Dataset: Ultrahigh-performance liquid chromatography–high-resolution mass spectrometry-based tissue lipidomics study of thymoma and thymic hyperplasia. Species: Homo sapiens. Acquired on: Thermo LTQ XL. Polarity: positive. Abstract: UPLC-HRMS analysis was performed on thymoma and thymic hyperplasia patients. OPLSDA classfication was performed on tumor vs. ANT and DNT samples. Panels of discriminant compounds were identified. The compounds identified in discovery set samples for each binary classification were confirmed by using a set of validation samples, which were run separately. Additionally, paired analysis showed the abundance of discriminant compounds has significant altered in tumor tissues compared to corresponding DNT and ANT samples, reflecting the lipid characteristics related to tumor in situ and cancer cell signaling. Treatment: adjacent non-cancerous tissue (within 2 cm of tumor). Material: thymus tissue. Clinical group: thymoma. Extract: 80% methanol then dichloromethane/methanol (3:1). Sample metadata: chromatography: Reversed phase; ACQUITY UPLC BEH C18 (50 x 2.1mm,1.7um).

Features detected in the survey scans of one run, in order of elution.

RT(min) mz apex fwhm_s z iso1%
0.09 237.095 1.8e3 26 - -
0.15 144.981 3.7e3 30 - -
0.15 267.065 1.8e3 14 - -
0.15 202.107 1.5e3 13 - -
0.15 236.167 1.2e3 12 - -
0.17 146.980 1.6e3 13 - -
0.17 258.206 1.4e3 8 - -
0.17 142.122 1.2e3 8 - -
0.19 191.049 1.3e3 9 - -
0.19 391.274 1.1e3 8 - -
0.21 128.106 1.1e3 13 - -
0.23 120.055 1.3e3 22 - -
0.23 158.165 1.2e3 17 - -
0.23 185.172 1.2e3 12 - -
0.23 156.138 1.2e3 14 - -
0.23 431.409 1.2e3 12 - -
0.23 185.128 1.1e3 9 - -
0.25 196.748 5.0e3 7 - -
0.25 198.644 2.7e3 6 - -
0.25 158.081 2.7e3 31 - -
0.25 147.055 1.6e3 37 - -
0.27 284.206 2.6e3 19 - -
0.27 160.133 2.3e3 35 - -
0.27 179.117 1.4e3 8 - -
0.27 196.829 1.3e3 10 - -
0.27 160.180 1.3e3 12 - -
0.27 202.086 1.3e3 13 - -
0.27 140.070 1.2e3 15 - -
0.27 359.326 1.2e3 7 - -
0.29 429.324 2.2e3 15 - -
0.29 618.224 1.5e3 15 - -
0.31 169.133 1.6e3 7 - -
0.31 355.038 1.5e3 23 - -
0.31 476.303 1.3e3 9 - -
0.31 241.496 1.3e3 16 - -
0.31 452.921 1.1e3 23 - -
0.31 315.423 1.1e3 9 - -
0.33 196.744 4.7e3 3 - -
0.33 174.148 1.6e3 10 - -
0.33 126.091 1.4e3 13 - -
0.35 240.144 1.8e3 52 - -
0.35 141.101 1.3e3 16 - -
0.35 452.392 1.2e3 14 - -
0.37 196.749 4.4e3 6 - -
0.37 222.960 1.1e3 7 - -
0.37 185.091 1.1e3 22 - -
0.37 524.448 1.1e3 22 - -
0.38 287.073 1.5e3 28 - -
0.38 137.107 1.4e3 42 - -
0.38 198.123 1.3e3 7 - -
0.38 254.159 1.1e3 23 - -
0.38 260.185 1.1e3 7 - -
0.40 196.743 4.5e3 5 - -
0.40 403.395 1.3e3 18 - -
0.40 302.232 1.1e3 13 - -
0.40 101.107 1.1e3 6 - -
0.42 398.324 1.4e3 29 - -
0.42 678.475 1.3e3 16 - -
0.42 531.063 1.2e3 10 - -
0.42 789.035 1.1e3 10 - -
0.44 146.081 2.4e3 6 - -
0.44 854.575 2.2e3 9 - -
0.44 744.508 1.5e3 11 - -
0.44 152.081 1.3e3 31 - -
0.44 350.253 1.2e3 13 - -
0.44 357.354 1.2e3 13 - -
0.46 331.339 7.0e3 23 - -
0.46 368.423 3.6e3 9 - -
0.46 654.329 3.0e3 17 1 35
0.46 312.362 2.9e3 10 - -
0.46 116.126 2.2e3 47 - -
0.46 452.456 2.0e3 10 - -
0.46 413.264 1.8e3 10 - -
0.46 468.387 1.8e3 12 - -
0.46 332.330 1.8e3 17 - -
0.46 352.232 1.4e3 8 - -
0.46 394.351 1.3e3 17 - -
0.46 162.076 1.3e3 22 - -
0.46 417.374 1.3e3 11 - -
0.46 686.198 1.3e3 13 - -
0.46 320.315 1.2e3 13 - -
0.46 359.325 1.2e3 14 - -
0.46 288.253 1.2e3 15 - -
0.48 196.745 5.4e3 15 - -
0.48 488.392 4.5e3 15 1 31
0.48 383.398 2.5e3 15 - -
0.48 389.396 1.7e3 21 - -
0.48 532.352 1.6e3 32 - -
0.48 424.361 1.6e3 11 - -
0.48 145.108 1.4e3 17 - -
0.48 399.393 1.4e3 15 - -
0.48 182.117 1.3e3 46 - -
0.48 310.987 1.2e3 7 - -
0.48 767.024 1.1e3 10 - -
0.50 402.392 5.2e3 19 - -
0.50 682.360 4.3e3 11 1 38
0.50 503.317 1.8e3 14 - -
0.50 182.165 1.7e3 32 - -
0.50 246.170 1.5e3 15 - -
0.50 142.122 1.4e3 16 - -
0.50 196.827 1.3e3 58 - -
0.50 832.562 1.2e3 14 - -
0.50 432.385 1.1e3 10 - -
0.50 356.279 1.1e3 13 - -
0.52 105.110 4.6e3 5 - -
0.52 618.232 1.8e3 17 - -
0.52 353.351 1.6e3 12 - -
0.52 102.054 1.6e3 10 - -
0.52 166.122 1.4e3 39 - -
0.52 126.110 1.3e3 44 - -
0.52 722.502 1.2e3 10 - -
0.52 636.397 1.1e3 11 - -
0.54 132.076 2.5e3 7 - -
0.54 280.096 1.3e3 21 - -
0.56 429.329 2.4e3 17 - -
0.56 155.081 1.6e3 43 - -
0.56 388.252 1.5e3 54 - -
0.56 202.086 1.3e3 6 - -
0.56 178.122 1.2e3 24 - -
0.56 241.499 1.2e3 11 - -
0.56 876.588 1.1e3 8 - -
0.56 103.086 1.1e3 16 - -
0.57 215.163 1.3e3 9 - -
0.59 173.201 3.3e3 14 - -
0.59 132.112 1.7e3 69 - -
0.59 132.137 1.4e3 47 - -
0.59 391.271 1.4e3 19 - -
0.59 196.666 1.4e3 25 - -
0.59 200.164 1.2e3 13 - -
0.59 101.115 1.1e3 10 - -
0.61 273.493 3.6e3 17 - -
0.61 156.149 1.9e3 25 - -
0.61 159.149 1.8e3 43 - -
0.61 198.123 1.2e3 16 - -
0.63 184.073 4.4e3 15 - -
0.63 432.236 3.6e3 24 - -
0.63 794.543 2.4e3 21 - -
0.63 391.274 1.7e3 7 - -
0.63 179.063 1.6e3 30 - -
0.63 154.072 1.5e3 26 - -
0.65 183.112 1.8e3 7 - -
0.65 190.107 1.7e3 24 - -
0.65 101.107 1.7e3 17 - -
0.65 156.138 1.7e3 15 - -
0.65 237.085 1.6e3 8 - -
0.65 112.094 1.5e3 41 - -
0.65 134.002 1.3e3 6 - -
0.65 983.276 1.3e3 12 - -
0.65 260.185 1.2e3 8 - -
0.65 177.030 1.2e3 9 - -
0.67 288.216 1.6e3 14 - -
0.67 171.185 1.4e3 12 - -
0.67 294.206 1.2e3 13 - -
0.67 302.232 1.2e3 17 - -
0.67 169.075 1.1e3 12 - -
0.69 350.325 1.7e3 22 - -
0.69 309.033 1.2e3 27 - -
0.71 909.257 1.6e3 27 - -
0.71 143.117 1.4e3 34 - -
0.71 209.023 1.1e3 18 - -
0.73 196.748 5.4e3 6 - -
0.73 429.342 2.1e3 5 - -
0.73 202.143 1.7e3 40 - -
0.73 239.095 1.4e3 10 - -
0.73 177.008 1.2e3 64 - -
0.75 152.070 2.2e3 16 - -
0.75 158.096 1.6e3 8 - -
0.75 225.148 1.4e3 18 - -
0.75 117.140 1.3e3 12 - -
0.77 198.640 2.8e3 17 - -
0.77 610.182 1.3e3 25 - -
0.79 214.252 2.1e3 37 - -
0.79 427.387 1.2e3 8 - -
0.79 162.076 1.2e3 13 - -
0.79 341.315 1.2e3 17 - -
0.80 346.330 3.1e3 10 - -
0.80 319.303 1.6e3 10 - -
0.80 127.049 1.4e3 25 - -
0.80 452.391 1.2e3 12 - -
0.80 256.263 1.1e3 18 - -
0.82 102.129 3.7e3 8 - -
0.82 198.641 3.6e3 40 - -
0.82 332.330 1.8e3 13 - -
0.82 362.325 1.3e3 27 - -
0.82 196.668 1.2e3 9 - -
0.82 122.059 1.2e3 6 - -
0.84 196.746 5.4e3 22 - -
0.84 336.310 3.8e3 13 - -
0.84 489.395 1.8e3 32 - -
0.84 298.346 1.6e3 34 - -
0.84 131.162 1.5e3 42 - -
0.84 458.437 1.5e3 8 - -
0.84 157.096 1.2e3 10 - -
0.84 432.386 1.2e3 15 - -
0.84 177.029 1.1e3 16 - -
0.86 388.340 3.9e3 32 - -
0.86 284.331 3.2e3 14 - -
0.86 156.149 2.0e3 15 - -
0.86 314.341 1.4e3 22 - -
0.86 260.185 1.1e3 6 - -
